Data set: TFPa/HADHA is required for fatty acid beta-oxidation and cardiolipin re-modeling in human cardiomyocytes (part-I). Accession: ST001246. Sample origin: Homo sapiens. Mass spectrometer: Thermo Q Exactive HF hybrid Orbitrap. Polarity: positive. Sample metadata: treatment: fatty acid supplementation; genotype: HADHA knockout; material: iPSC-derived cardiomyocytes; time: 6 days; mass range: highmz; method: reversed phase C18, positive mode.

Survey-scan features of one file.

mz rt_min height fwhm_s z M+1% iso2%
1562.3858 9.14 4.3e4 5 - - -
1422.9508 9.14 3.5e5 8 - - -
1525.9996 9.14 1.6e5 8 1 32 -
1467.9225 9.14 9.6e4 7 1 86 -
1610.8396 9.14 7.8e4 4 1 97 -
1468.4292 9.14 5.6e4 3 2 149 -
1525.8759 9.14 4.6e4 6 - - -
1478.9146 9.14 4.0e4 3 2 141 -
1400.9689 9.15 3.7e5 9 - - -
1549.8841 9.15 2.0e5 4 1 104 86
1517.4370 9.15 1.2e5 6 - - -
1521.3960 9.15 5.4e4 4 - - -
1447.0204 9.15 5.0e4 2 - - -
1627.9099 9.15 5.8e4 3 - - -
1550.3847 9.15 5.4e4 3 1 105 -
1665.7934 9.15 4.6e4 2 - - -
1723.7652 9.15 3.8e4 3 - - -
1485.8987 9.16 6.0e4 3 1 108 -
1552.8914 9.17 1.1e5 6 1 72 -
1609.8396 9.17 1.0e5 4 - - -
1607.8400 9.17 7.6e4 5 - - -
1667.7969 9.17 6.3e4 4 1 93 -
1469.4360 9.17 5.7e4 7 - - -
1457.4325 9.17 5.6e4 4 1 67 -
1480.4330 9.17 5.3e4 7 2 185 -
1416.9916 9.17 4.2e5 8 1 84 39
1519.0370 9.17 4.1e5 9 1 94 51
1524.9969 9.17 3.1e5 9 - - -
1492.4316 9.17 1.6e5 4 - - -
1470.4421 9.17 1.2e5 5 - - -
1530.4437 9.17 1.0e5 4 - - -
1591.8830 9.17 9.5e4 9 1 88 -
1617.8799 9.17 6.8e4 4 - - -
1505.0229 9.17 6.5e4 5 - - -
1694.8164 9.17 6.3e4 3 1 83 -
1463.9164 9.17 5.7e4 5 1 85 -
1532.4543 9.17 5.5e4 3 - - -
1390.9760 9.17 5.4e4 11 - - -
1581.8862 9.17 5.1e4 2 - - -
1612.8576 9.17 4.6e4 4 - - -
1705.8317 9.17 3.9e4 2 - - -
1490.4265 9.17 3.8e4 7 - - -
1401.9727 9.18 1.7e5 8 - - -
1511.4156 9.18 4.7e4 4 - - -
1592.3660 9.18 4.2e4 6 2 202 -
1623.8690 9.18 4.1e4 3 - - -
1562.8852 9.18 8.7e4 5 2 96 -
1502.9247 9.18 6.5e4 2 - - -
1543.4416 9.18 5.8e4 3 - - -
1552.3961 9.18 4.8e4 4 - - -
1594.3736 9.18 4.6e4 3 - - -
1630.8492 9.18 4.4e4 2 - - -
1645.8765 9.18 4.3e4 3 - - -
1650.8306 9.18 4.2e4 4 1 101 -
1597.3689 9.18 4.2e4 1 2 132 -
1572.4135 9.18 4.0e4 2 1 147 -
1697.8210 9.18 3.8e4 2 - - -
1483.9521 9.19 2.9e5 6 - - -
1534.4112 9.19 1.2e5 4 2 136 -
1471.4450 9.19 7.3e4 5 - - -
1483.4533 9.19 3.6e5 5 1 59 -
1505.4383 9.19 3.2e5 6 2 95 -
1494.4435 9.19 3.0e5 6 1 108 -
1547.9196 9.19 2.8e5 8 - - -
1493.4413 9.19 1.6e5 9 - - -
1429.9917 9.19 1.3e5 6 - - -
1502.4291 9.19 1.0e5 4 - - -
1606.8771 9.19 9.0e4 3 - - -
1510.9121 9.19 8.0e4 3 - - -
1531.4350 9.19 6.2e4 2 - - -
1499.4169 9.19 5.6e4 2 - - -
1402.9737 9.19 5.4e4 9 - - -
1489.4214 9.19 5.4e4 2 - - -
1513.0810 9.19 5.3e4 4 3 147 -
1627.8369 9.19 4.5e4 3 - - -
1636.3599 9.19 4.3e4 4 - - -
1620.8546 9.19 3.9e4 2 2 100 -
1577.3992 9.20 1.5e5 9 - - -
1569.8798 9.20 9.0e4 10 1 97 -
1593.8745 9.20 7.8e4 8 - - -
1572.8920 9.20 7.2e4 4 - - -
1522.0557 9.20 6.6e4 5 - - -
1568.4096 9.20 5.1e4 4 - - -
1539.4109 9.20 5.0e4 3 - - -
1550.0088 9.20 4.4e4 3 1 110 -
1516.4404 9.21 1.5e5 6 - - -
1491.4402 9.21 1.0e5 5 - - -
1526.9065 9.21 7.4e4 4 - - -
1608.3788 9.21 4.9e4 2 - - -
1519.4458 9.21 4.3e5 8 - - -
1489.9419 9.21 4.1e5 5 1 91 -
1511.9224 9.21 3.0e5 6 1 75 50
1482.9496 9.21 2.5e5 5 - - -
1547.4201 9.21 2.3e5 9 - - -
1539.0970 9.21 2.2e5 5 - - -
1504.4428 9.21 2.0e5 7 2 120 -
1484.9627 9.21 1.9e5 7 2 101 -
1469.2333 9.21 1.8e5 5 - - -
1453.2060 9.21 1.7e5 5 - - -
1554.1160 9.21 1.3e5 5 - - -
1579.9068 9.21 1.2e5 11 - - -
1474.1901 9.21 1.2e5 6 - - -
1533.9052 9.21 1.1e5 8 - - -
1590.4007 9.21 1.1e5 2 - - -
1503.4312 9.21 1.0e5 3 - - -
1512.4240 9.21 9.8e4 7 2 235 -
1545.0512 9.21 9.2e4 4 - - -
1524.4169 9.21 8.3e4 3 - - -
1452.2676 9.21 8.0e4 2 - - -
1528.0191 9.21 7.0e4 4 1 79 -
1582.3831 9.21 6.8e4 3 - - -
1555.4059 9.21 6.7e4 4 1 118 -
1573.3862 9.21 6.6e4 2 1 116 -
1470.2995 9.21 6.5e4 3 - - -
1500.4205 9.21 6.3e4 3 - - -
1556.9110 9.21 6.0e4 5 - - -
1510.4284 9.21 6.0e4 2 - - -
1522.4047 9.22 6.7e4 6 2 127 -
1515.4344 9.22 2.2e5 8 - - -
1470.1241 9.22 2.1e5 5 - - -
1540.1046 9.22 1.8e5 5 1 54 -
1470.2367 9.22 1.7e5 5 1 51 -
1485.9720 9.22 1.4e5 6 1 50 -
1553.1143 9.22 1.3e5 6 - - -
1475.1914 9.22 1.2e5 5 - - -
1454.0959 9.22 1.0e5 5 - - -
1585.9215 9.22 1.0e5 2 - - -
1434.9834 9.22 8.2e4 5 - - -
1454.2084 9.22 7.9e4 6 - - -
1532.9448 9.22 6.0e4 5 - - -
1530.0315 9.22 4.1e4 2 - - -
1554.9027 9.23 8.0e4 7 - - -
1486.4650 9.23 9.2e4 4 - - -
1472.4583 9.23 5.9e4 5 - - -
1542.1061 9.23 4.1e4 3 - - -
1548.4214 9.24 2.6e5 8 1 38 -
1452.2034 9.24 2.0e5 5 - - -
1514.9322 9.24 1.9e5 7 - - -
1498.4678 9.24 1.4e5 8 - - -
1523.4152 9.24 1.2e5 6 - - -
1433.9807 9.24 7.0e4 5 - - -
1555.1159 9.24 6.7e4 5 - - -
1788.2342 9.24 6.7e4 4 1 107 79
1583.8796 9.24 5.6e4 3 1 74 -
1587.3975 9.24 5.6e4 7 - - -
1546.0564 9.24 5.5e4 3 - - -
1544.4131 9.24 1.0e5 7 1 72 -
1578.4075 9.24 1.0e5 6 - - -
1557.4160 9.24 6.6e4 9 - - -
1581.9080 9.24 5.9e4 8 - - -
1586.9246 9.25 9.2e4 8 - - -
1606.8806 9.25 8.6e4 6 - - -
1597.8966 9.25 7.0e4 7 1 29 -
1500.4378 9.25 4.7e4 2 1 141 -
1608.3876 9.25 4.2e4 3 - - -
1617.3781 9.25 4.0e4 6 - - -
1602.3739 9.25 3.9e4 5 - - -
1517.4471 9.26 1.1e5 6 - - -
1552.9055 9.26 6.7e4 7 - - -
1643.8798 9.26 5.7e4 3 - - -
1548.9216 9.26 1.6e5 8 1 44 -
1619.8864 9.26 1.1e5 7 - - -
1693.8121 9.26 9.5e4 2 - - -
1637.8704 9.26 8.9e4 12 1 93 -
1615.8967 9.26 8.2e4 7 - - -
1618.3886 9.26 6.9e4 2 - - -
1553.3978 9.26 5.7e4 3 - - -
1585.3985 9.26 4.3e4 2 1 98 -
1575.8993 9.27 4.2e5 11 1 102 82
1508.9602 9.27 3.9e5 9 - - -
1635.8586 9.27 1.8e5 7 - - -
1576.3977 9.27 1.6e5 9 2 262 -
1606.3806 9.27 9.9e4 4 1 71 -
1536.4206 9.27 8.0e4 6 - - -
1571.8853 9.27 7.5e4 5 - - -
1525.4255 9.27 7.3e4 3 1 90 -
1566.4075 9.27 6.1e4 5 1 99 -
1567.9191 9.27 5.4e4 6 - - -
1538.4240 9.27 4.8e4 2 - - -
1609.3978 9.27 4.0e4 3 - - -
1630.8500 9.27 4.0e4 4 - - -
1748.3577 9.28 1.1e5 4 - - -
1614.8684 9.28 5.2e4 5 - - -
1605.3781 9.29 6.3e4 7 - - -
1574.4123 9.29 4.1e4 4 - - -
1509.4673 9.29 3.8e5 7 1 55 -
1431.0033 9.29 5.9e4 3 - - -
1685.3430 9.29 5.2e4 3 1 63 -
1414.9802 9.29 5.2e4 4 - - -
1587.9227 9.29 4.9e4 4 - - -
1530.9486 9.30 1.9e5 6 - - -
1749.3600 9.30 1.6e5 4 1 70 37
1634.8597 9.30 1.6e5 8 - - -
1561.9335 9.30 1.3e5 5 - - -
1636.8623 9.30 1.3e5 8 - - -
1555.9079 9.30 7.2e4 7 1 101 -
1580.9128 9.30 6.8e4 5 - - -
1594.8847 9.30 6.5e4 4 1 127 -
1527.9264 9.30 5.4e4 4 2 205 -
1645.8883 9.30 5.1e4 6 - - -
